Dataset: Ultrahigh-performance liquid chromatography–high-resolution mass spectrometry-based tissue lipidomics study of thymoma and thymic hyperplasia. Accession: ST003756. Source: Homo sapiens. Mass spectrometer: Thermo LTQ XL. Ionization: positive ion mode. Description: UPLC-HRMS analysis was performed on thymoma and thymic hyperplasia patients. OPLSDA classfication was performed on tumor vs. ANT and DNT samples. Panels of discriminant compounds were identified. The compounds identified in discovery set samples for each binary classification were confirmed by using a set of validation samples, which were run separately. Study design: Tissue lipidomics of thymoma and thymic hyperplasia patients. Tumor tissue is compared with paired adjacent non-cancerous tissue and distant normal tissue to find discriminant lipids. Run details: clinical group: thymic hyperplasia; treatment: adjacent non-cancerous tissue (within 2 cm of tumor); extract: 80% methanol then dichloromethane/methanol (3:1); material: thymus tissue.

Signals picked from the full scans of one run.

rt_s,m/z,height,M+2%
41,274.244,5.6e4,-
41,275.268,5.5e4,-
41,274.222,4.3e4,-
41,274.324,3.8e4,-
41,542.285,3.2e4,-
41,214.252,2.8e4,-
41,870.365,2.6e4,-
41,343.294,2.4e4,-
41,314.268,1.5e4,-
42,274.302,6.8e4,-
42,288.289,6.5e4,-
42,196.834,5.5e4,-
42,516.268,4.7e4,-
42,186.221,3.7e4,-
42,184.073,3.0e4,-
42,544.299,2.9e4,-
42,198.719,2.5e4,-
42,200.237,2.2e4,-
42,546.314,2.0e4,-
42,460.284,1.9e4,-
42,235.179,1.8e4,-
42,869.439,1.4e4,-
42,171.149,1.4e4,-
43,345.202,1.3e5,-
43,278.247,1.0e5,72
43,294.242,7.9e4,-
43,503.308,3.8e4,-
43,290.283,2.1e4,-
43,276.214,2.0e4,-
43,177.033,1.9e4,-
43,892.536,1.7e4,-
43,848.511,1.4e4,-
43,825.415,1.2e4,-
44,324.273,1.2e5,-
44,130.158,9.5e4,-
44,111.091,2.4e4,-
44,329.228,2.2e4,-
44,294.206,1.8e4,-
44,174.159,1.7e4,-
44,307.247,1.3e4,-
44,139.050,1.2e4,-
44,162.109,1.1e4,-
45,390.356,8.3e4,-
45,301.177,3.7e4,-
45,542.320,2.6e4,-
45,332.197,2.5e4,-
45,532.411,2.2e4,-
45,352.304,2.2e4,-
45,339.299,2.0e4,-
45,235.181,1.8e4,-
45,144.101,1.5e4,-
45,750.428,1.2e4,-
46,638.326,1.1e5,-
46,218.211,4.4e4,-
46,659.254,2.3e4,-
46,570.279,2.1e4,-
46,621.300,2.0e4,-
46,522.255,1.8e4,-
46,433.247,1.7e4,-
46,297.289,1.6e4,-
46,315.300,1.5e4,-
46,308.197,1.5e4,-
46,593.361,1.4e4,-
46,376.319,1.1e4,-
47,265.170,8.8e4,-
47,318.239,7.3e4,-
47,114.065,5.5e4,-
47,546.279,3.8e4,-
47,320.255,3.6e4,-
47,258.279,3.2e4,-
47,328.356,2.3e4,-
47,390.360,1.9e4,-
47,369.345,1.8e4,-
47,407.336,1.6e4,-
47,678.209,1.5e4,-
47,572.433,1.5e4,-
47,522.280,1.3e4,-
47,572.295,1.2e4,-
48,317.114,9.0e4,-
48,427.066,6.9e4,-
48,372.309,4.0e4,-
48,270.243,2.2e4,-
48,528.407,1.6e4,-
48,440.356,1.6e4,-
48,319.273,1.2e4,-
49,1051.573,1.1e5,-
49,566.318,7.4e4,-
49,722.500,6.9e4,-
49,406.137,4.7e4,-
49,468.306,4.7e4,-
49,743.430,4.2e4,-
49,766.526,3.3e4,-
49,448.341,2.7e4,-
49,810.553,2.5e4,-
49,325.320,2.3e4,-
49,549.337,2.3e4,-
49,416.265,2.0e4,-
49,766.539,1.9e4,-
49,484.382,1.9e4,-
49,1001.560,1.7e4,-
49,460.291,1.5e4,-
49,578.201,1.4e4,-
50,678.475,9.3e4,-
50,1069.620,9.2e4,-
50,787.456,3.4e4,-
50,114.177,3.3e4,-
50,562.228,2.6e4,-
50,461.286,1.9e4,-
50,1049.556,1.8e4,-
50,572.359,1.8e4,-
50,617.957,1.5e4,-
50,364.260,1.2e4,-
50,634.449,9.5e4,-
50,655.379,9.1e4,-
50,699.404,7.6e4,-
50,442.351,5.8e4,-
50,1053.589,5.7e4,-
50,1041.531,5.6e4,18
50,196.835,5.1e4,-
50,1025.556,4.4e4,-
50,308.294,3.3e4,-
50,1063.667,3.0e4,-
50,743.441,2.6e4,-
50,418.388,2.5e4,-
50,572.253,2.4e4,-
50,125.825,1.8e4,-
50,588.474,1.8e4,-
50,965.547,1.7e4,-
50,953.560,1.5e4,-
50,241.390,1.4e4,-
50,136.086,1.2e4,-
50,371.361,1.2e4,-
50,627.305,1.2e4,-
51,590.423,9.0e4,-
51,611.352,8.5e4,-
51,125.574,4.6e4,-
51,361.272,3.6e4,-
51,329.208,3.2e4,-
51,542.425,1.9e4,-
51,373.233,1.9e4,-
51,276.232,1.4e4,-
51,396.330,1.3e4,-
51,630.475,1.2e4,-
52,452.275,9.0e4,-
52,567.327,8.0e4,-
52,284.331,8.0e4,-
52,546.397,6.3e4,-
52,558.293,6.1e4,-
52,503.310,4.9e4,-
52,114.401,4.6e4,-
52,468.366,3.1e4,-
52,288.199,2.9e4,-
52,548.296,2.7e4,-
52,776.569,1.9e4,-
52,484.278,1.9e4,-
52,797.499,1.9e4,-
52,342.372,1.8e4,-
52,291.253,1.6e4,-
52,503.601,1.5e4,-
52,574.312,1.2e4,-
53,1047.638,9.8e4,-
53,458.346,8.9e4,-
53,479.276,7.5e4,-
53,400.377,5.6e4,-
53,523.301,5.5e4,-
53,550.287,3.9e4,-
53,502.214,2.9e4,-
53,198.715,2.6e4,-
53,482.322,2.4e4,-
53,529.323,2.1e4,-
53,732.542,1.6e4,-
53,753.472,1.6e4,-
54,502.325,9.2e4,-
54,1055.605,9.1e4,-
54,435.249,7.8e4,-
54,566.262,5.8e4,-
54,502.368,5.5e4,-
54,398.325,5.0e4,-
54,550.444,4.3e4,-
54,324.289,4.0e4,-
54,688.517,3.6e4,-
54,516.247,3.4e4,-
54,407.325,3.4e4,-
54,424.340,3.3e4,-
54,665.419,2.6e4,-
54,584.308,2.5e4,-
54,1073.651,2.3e4,-
54,709.446,2.3e4,-
54,508.337,2.3e4,-
54,634.371,2.0e4,-
54,419.275,1.5e4,-
54,1067.546,1.4e4,-
55,391.223,5.5e4,-
55,600.465,5.0e4,-
55,644.491,4.9e4,-
55,542.261,3.1e4,-
55,463.130,2.8e4,-
55,955.575,2.2e4,-
55,973.620,1.9e4,-
55,429.342,1.6e4,-
56,1023.635,9.5e4,-
56,997.621,8.7e4,-
56,556.439,8.1e4,-
56,426.356,8.1e4,-
56,286.310,3.9e4,-
56,577.368,3.7e4,-
56,999.642,3.7e4,-
56,621.394,3.6e4,-
56,480.155,3.6e4,-
56,242.284,2.8e4,-
56,674.459,2.1e4,-
56,554.321,1.5e4,-
57,1057.621,1.1e5,-
57,512.413,7.4e4,-
57,533.341,4.2e4,-
57,295.274,3.1e4,-
57,497.324,2.9e4,-
57,1049.649,2.9e4,-
57,312.325,1.3e4,-
57,702.533,1.2e4,-
57,468.388,9.1e4,73
57,568.277,8.4e4,-
57,991.669,8.0e4,12
57,560.308,6.8e4,-
57,518.319,5.7e4,-
57,552.303,4.3e4,-
57,352.320,3.9e4,-
57,594.373,3.7e4,-
57,489.317,3.6e4,-
57,452.372,2.8e4,-
57,124.086,2.5e4,-
57,132.582,1.9e4,-
57,635.409,1.7e4,-
57,746.558,1.5e4,-
57,336.325,1.4e4,-
57,504.337,1.4e4,-
57,679.435,1.2e4,-
58,1051.668,8.2e4,-
58,983.606,7.3e4,25
58,1017.684,5.8e4,-
58,326.304,5.6e4,-
58,441.330,5.4e4,-
58,620.389,3.4e4,-
58,949.621,3.1e4,-
58,445.291,3.0e4,-
58,614.480,2.8e4,-
58,355.331,2.6e4,-
58,198.712,2.3e4,-
58,957.593,1.4e4,-
59,975.638,1.3e5,15
59,981.590,6.8e4,-
59,424.361,6.6e4,-
59,311.305,5.2e4,-
59,419.292,3.8e4,-
59,570.455,3.2e4,-
59,646.404,2.8e4,-
59,440.346,1.9e4,-
59,436.319,1.8e4,-
59,591.383,1.8e4,-
59,658.506,1.7e4,-
59,622.402,1.5e4,-
59,399.357,1.5e4,-
59,414.356,1.2e4,-
59,390.250,1.2e4,-
59,530.401,1.2e4,-
59,384.309,1.1e4,-
60,254.247,1.3e5,-
60,959.606,1.1e5,-
60,380.336,7.2e4,-
60,352.295,6.8e4,-
60,1001.651,5.8e4,-
60,933.589,5.5e4,-
60,482.402,5.3e4,-
60,518.263,5.1e4,-
60,526.429,4.0e4,-
60,384.346,1.6e4,-
60,401.264,1.5e4,-
60,475.351,1.4e4,-
60,120.078,1.3e4,-
61,556.337,8.6e4,-
61,336.310,6.5e4,-
61,533.501,5.8e4,-
61,503.331,3.1e4,-
61,399.320,2.9e4,-
61,447.297,1.5e4,-
61,454.281,1.5e4,-
61,425.281,1.2e4,-
62,121.122,9.4e4,-
62,322.273,6.3e4,-
62,312.362,6.2e4,-
62,438.377,4.2e4,-
62,459.306,3.2e4,-
62,305.247,2.9e4,-
62,533.428,2.7e4,-
62,502.360,2.0e4,-
62,480.340,1.9e4,-
62,480.351,1.3e4,-
62,392.286,1.3e4,-
62,350.304,1.1e4,-
63,128.070,1.3e5,-
63,383.326,9.8e4,-
63,188.175,4.2e4,-
63,292.284,2.2e4,-
63,328.320,1.8e4,-
63,316.230,1.7e4,-
63,760.574,1.2e4,-
64,126.102,1.0e5,-
64,453.166,9.5e4,-
64,394.351,3.7e4,-
64,413.335,1.9e4,-
64,461.277,1.2e4,-
65,601.333,1.1e5,-
65,618.359,9.7e4,-
65,583.322,8.4e4,7
65,574.384,2.9e4,-
65,581.499,2.7e4,-
65,554.173,2.3e4,-
65,716.547,1.7e4,-
65,650.436,1.5e4,-
65,415.280,1.4e4,-
65,737.477,1.2e4,-
66,411.357,8.8e4,-
66,510.353,7.9e4,-
66,263.237,4.8e4,-
66,130.086,3.0e4,-
66,672.522,2.4e4,-
66,370.366,2.2e4,-
66,518.366,2.1e4,-
66,368.260,1.6e4,-
66,649.425,1.4e4,-
67,314.341,7.0e4,-
67,350.325,3.8e4,-
67,457.373,2.2e4,-
67,268.263,1.9e4,-
67,547.516,1.6e4,-
67,628.496,2.9e4,-
67,130.158,2.4e4,-
67,354.335,2.3e4,-
67,325.320,1.9e4,-
67,464.311,1.9e4,-
67,468.306,1.7e4,-
67,294.278,1.6e4,-
67,366.250,1.5e4,-
68,558.353,1.2e5,-
68,328.295,9.2e4,-
68,584.470,3.1e4,-
68,645.463,1.3e4,-
68,600.398,1.2e4,-
69,460.268,1.2e5,-
69,113.107,8.0e4,-
69,184.073,7.2e4,-
69,480.403,6.2e4,-
69,399.368,5.8e4,-
69,237.091,5.8e4,-
69,111.091,5.1e4,-
69,177.033,4.3e4,-
69,115.122,4.0e4,-
69,540.444,3.4e4,-
69,504.298,3.1e4,-
69,623.450,1.7e4,-
69,440.311,1.3e4,-
69,116.143,1.2e4,-
70,270.315,1.1e5,-
70,535.518,1.1e5,-
70,496.418,2.2e4,43
70,452.392,1.9e4,-
70,313.284,1.5e4,-
71,427.298,1.3e5,6
71,144.101,4.2e4,-
71,273.290,3.4e4,-
71,622.404,2.0e4,-
71,330.245,1.5e4,-
71,408.366,1.4e4,-
71,372.345,1.3e4,-
71,565.400,1.3e4,-
72,339.336,3.4e4,-
72,472.398,3.2e4,-
72,1025.652,2.9e4,-
72,517.347,1.3e4,-
72,274.280,1.2e4,-
73,561.534,1.0e5,-
73,459.356,6.6e4,-
73,175.001,4.0e4,-
73,128.070,3.9e4,-
73,562.324,2.3e4,-
73,178.086,2.2e4,-
73,326.304,1.9e4,-
74,1047.730,8.6e4,-
74,282.288,6.2e4,18
74,230.248,2.7e4,-
74,300.289,2.4e4,-
74,563.602,2.3e4,-
74,648.420,1.9e4,-
74,358.276,1.7e4,-
74,182.080,1.7e4,-
74,282.260,1.5e4,-
74,283.276,1.1e4,-
75,166.086,1.3e5,-
75,132.076,1.0e5,-
75,601.503,3.0e4,-
